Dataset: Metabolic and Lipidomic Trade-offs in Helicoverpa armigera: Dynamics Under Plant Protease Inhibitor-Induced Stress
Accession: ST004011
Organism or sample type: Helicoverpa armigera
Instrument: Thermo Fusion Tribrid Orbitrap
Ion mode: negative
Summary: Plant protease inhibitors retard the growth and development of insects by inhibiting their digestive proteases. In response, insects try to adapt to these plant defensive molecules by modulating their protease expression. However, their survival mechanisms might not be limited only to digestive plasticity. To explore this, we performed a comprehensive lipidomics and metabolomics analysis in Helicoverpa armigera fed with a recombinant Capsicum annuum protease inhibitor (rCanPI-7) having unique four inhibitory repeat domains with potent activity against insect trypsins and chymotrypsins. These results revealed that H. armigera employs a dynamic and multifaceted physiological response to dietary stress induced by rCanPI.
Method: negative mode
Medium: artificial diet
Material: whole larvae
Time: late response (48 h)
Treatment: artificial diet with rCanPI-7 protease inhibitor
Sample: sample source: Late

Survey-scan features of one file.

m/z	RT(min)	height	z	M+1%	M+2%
436.877	5.49	2.6e4	-	-	-
537.901	5.49	1.7e4	-	-	-
432.865	5.49	1.4e4	-	-	-
364.878	5.49	1.0e4	-	-	-
502.850	5.49	1.0e4	-	-	-
646.857	5.52	5.1e4	1	10	-
464.879	5.52	1.9e4	-	-	-
409.296	5.52	1.8e4	-	-	-
565.360	5.52	1.8e4	1	35	-
568.841	5.52	1.7e4	-	-	-
393.894	5.52	1.4e4	-	-	-
605.888	5.52	1.2e4	-	-	-
693.376	5.52	1.2e4	-	-	-
689.355	5.52	1.2e4	-	-	-
496.949	5.52	1.0e4	-	-	-
365.246	5.55	8.4e4	1	22	37
703.407	5.55	2.2e4	1	38	-
657.401	5.55	1.9e4	1	54	-
708.827	5.55	1.8e4	-	-	-
531.277	5.55	1.6e4	-	-	-
776.815	5.55	1.3e4	-	-	-
577.294	5.55	1.2e4	-	-	-
724.873	5.58	7.9e4	-	-	-
429.195	5.58	5.4e4	1	23	-
786.844	5.58	3.3e4	1	15	-
782.832	5.58	2.7e4	-	-	-
598.855	5.58	2.2e4	-	-	-
740.847	5.58	2.2e4	-	-	-
587.323	5.58	2.2e4	1	43	-
666.842	5.58	2.2e4	-	-	-
743.438	5.58	1.7e4	1	52	-
850.819	5.58	1.4e4	-	-	-
532.866	5.58	1.3e4	-	-	-
594.844	5.58	1.2e4	-	-	-
667.533	5.58	1.1e4	-	-	-
265.951	5.58	1.1e4	-	-	-
582.881	5.61	1.1e5	1	14	6
650.869	5.61	8.4e4	1	15	-
718.856	5.61	5.6e4	-	-	-
792.861	5.61	4.3e4	1	18	-
253.217	5.61	3.5e4	-	-	-
672.860	5.61	2.9e4	-	-	-
860.848	5.61	2.3e4	-	-	-
508.877	5.61	1.8e4	-	-	-
282.856	5.61	1.8e4	-	-	-
734.830	5.61	1.6e4	-	-	-
583.495	5.61	1.4e4	-	-	-
808.835	5.61	1.3e4	-	-	-
690.781	5.61	1.3e4	-	-	-
600.854	5.61	1.2e4	-	-	-
445.190	5.61	1.2e4	-	-	-
780.827	5.61	1.0e4	-	-	-
802.818	5.61	1.0e4	-	-	-
616.846	5.61	1.0e4	-	-	-
260.874	5.64	3.7e4	-	-	-
495.315	5.64	2.9e4	1	35	-
854.831	5.64	1.7e4	-	-	-
421.273	5.64	1.4e4	-	-	-
295.183	5.64	1.3e4	-	-	-
876.561	5.64	1.2e4	1	49	-
712.839	5.64	1.2e4	-	-	-
353.306	5.64	1.2e4	-	-	-
758.768	5.64	1.2e4	-	-	-
512.360	5.64	1.1e4	-	-	-
500.208	5.67	5.1e4	1	28	-
691.332	5.67	2.9e4	1	44	-
644.852	5.67	1.7e4	-	-	-
665.317	5.67	1.5e4	1	58	-
649.469	5.67	1.3e4	-	-	-
490.179	5.67	1.1e4	-	-	-
614.319	5.70	3.9e4	-	-	-
587.300	5.70	2.8e4	-	-	-
568.196	5.70	2.4e4	1	33	-
711.305	5.70	1.7e4	-	-	-
643.317	5.70	1.5e4	-	-	-
471.206	5.70	1.3e4	-	-	-
401.275	5.70	1.2e4	-	-	-
445.317	5.70	1.2e4	-	-	-
725.876	5.70	1.0e4	-	-	-
717.322	5.73	9.4e4	1	34	9
785.309	5.73	7.0e4	1	43	11
853.297	5.73	5.2e4	1	45	13
921.284	5.73	3.5e4	1	42	-
989.271	5.73	3.2e4	1	44	-
438.208	5.73	2.5e4	1	35	-
571.318	5.73	2.5e4	1	26	30
639.305	5.73	2.5e4	1	28	-
1057.259	5.73	2.3e4	1	46	-
615.311	5.73	2.2e4	1	50	-
779.292	5.73	1.8e4	-	-	-
915.267	5.73	1.8e4	-	-	-
775.281	5.73	1.6e4	-	-	-
847.280	5.73	1.5e4	-	-	-
1125.246	5.73	1.4e4	-	-	-
693.549	5.73	1.3e4	-	-	-
707.293	5.73	1.2e4	-	-	-
911.256	5.73	1.2e4	-	-	-
843.267	5.73	1.1e4	-	-	-
455.211	5.76	6.1e4	1	26	-
418.281	5.76	1.4e4	-	-	-
454.203	5.79	4.5e4	-	-	-
869.652	5.79	1.4e4	1	68	-
405.161	5.82	3.6e4	-	-	-
715.371	5.82	2.7e4	1	48	-
689.334	5.82	1.5e4	1	58	-
412.289	5.82	1.5e4	-	-	-
543.300	5.82	1.4e4	-	-	-
379.922	5.82	1.2e4	-	-	-
427.164	5.82	1.1e4	-	-	-
457.113	5.85	5.9e4	1	23	44
242.944	5.85	5.5e4	-	-	-
721.538	5.85	5.4e4	1	49	-
395.153	5.85	4.7e4	1	17	-
609.475	5.85	4.0e4	-	-	-
609.510	5.85	3.9e4	1	51	-
455.113	5.85	3.7e4	-	-	-
509.331	5.85	3.4e4	-	-	-
362.941	5.85	3.2e4	-	-	-
285.244	5.85	3.0e4	1	25	-
507.315	5.85	2.9e4	-	-	-
456.114	5.85	2.6e4	-	-	-
339.200	5.85	2.3e4	-	-	-
430.928	5.85	2.0e4	-	-	-
485.259	5.85	1.9e4	-	-	-
551.183	5.85	1.7e4	-	-	-
687.158	5.85	1.6e4	-	-	-
329.234	5.85	1.5e4	-	-	-
619.171	5.85	1.5e4	-	-	-
469.240	5.85	1.5e4	-	-	-
606.136	5.85	1.4e4	1	43	-
479.269	5.85	1.4e4	-	-	-
534.154	5.85	1.4e4	-	-	-
297.153	5.85	1.3e4	-	-	-
582.378	5.85	1.3e4	-	-	-
581.456	5.85	1.3e4	-	-	-
312.743	5.85	1.3e4	-	-	-
481.354	5.85	1.2e4	-	-	-
226.966	5.85	1.2e4	-	-	-
264.935	5.85	1.1e4	-	-	-
707.345	5.85	1.1e4	-	-	-
755.438	5.85	1.0e4	-	-	-
325.238	5.88	8.6e4	1	17	-
468.897	5.88	7.0e4	-	-	-
265.148	5.88	6.8e4	1	16	-
536.885	5.88	5.9e4	1	12	-
347.220	5.88	5.7e4	1	21	-
398.132	5.88	4.9e4	1	14	34
466.167	5.88	4.4e4	1	26	-
889.512	5.88	4.2e4	1	62	-
400.909	5.88	4.2e4	-	-	-
454.114	5.88	3.5e4	-	-	-
394.891	5.88	3.5e4	-	-	-
451.115	5.88	3.5e4	-	-	-
325.184	5.88	3.3e4	1	22	-
322.914	5.88	3.3e4	-	-	-
311.169	5.88	3.2e4	-	-	-
559.474	5.88	3.2e4	1	35	-
332.922	5.88	2.5e4	-	-	-
299.919	5.88	2.4e4	-	-	-
695.522	5.88	2.1e4	1	33	-
453.113	5.88	2.1e4	-	-	-
294.954	5.88	1.8e4	-	-	-
719.565	5.88	1.7e4	1	40	-
526.876	5.88	1.7e4	-	-	-
310.747	5.88	1.6e4	-	-	-
498.916	5.88	1.6e4	-	-	-
643.399	5.88	1.6e4	-	-	-
526.867	5.88	1.4e4	-	-	-
707.475	5.88	1.3e4	-	-	-
660.397	5.88	1.2e4	-	-	-
750.475	5.88	1.2e4	1	57	-
755.146	5.88	1.0e4	-	-	-
310.931	5.91	9.7e4	-	-	-
535.356	5.91	5.5e4	1	36	33
418.831	5.91	3.2e4	-	-	-
377.164	5.91	3.2e4	1	21	-
350.843	5.91	3.2e4	-	-	-
390.901	5.91	3.0e4	-	-	-
254.926	5.91	2.8e4	-	-	-
396.891	5.91	2.5e4	-	-	-
486.818	5.91	2.5e4	-	-	-
554.806	5.91	2.4e4	-	-	-
329.153	5.91	2.3e4	-	-	-
458.879	5.91	2.1e4	-	-	-
322.905	5.91	2.0e4	-	-	-
483.195	5.91	1.8e4	-	-	-
415.208	5.91	1.4e4	-	-	-
414.127	5.91	1.3e4	-	-	-
749.129	5.91	1.2e4	-	-	-
857.579	5.91	1.2e4	1	59	-
279.240	5.91	1.2e4	-	-	-
823.133	5.91	1.1e4	-	-	-
681.141	5.91	1.0e4	-	-	-
405.268	5.91	1.0e4	-	-	-
538.149	5.91	1.0e4	-	-	-
485.069	5.94	1.1e5	1	17	10
603.114	5.94	8.3e4	1	30	13
557.109	5.94	5.4e4	1	28	14
513.064	5.94	4.2e4	-	-	-
545.385	5.94	2.6e4	1	46	-
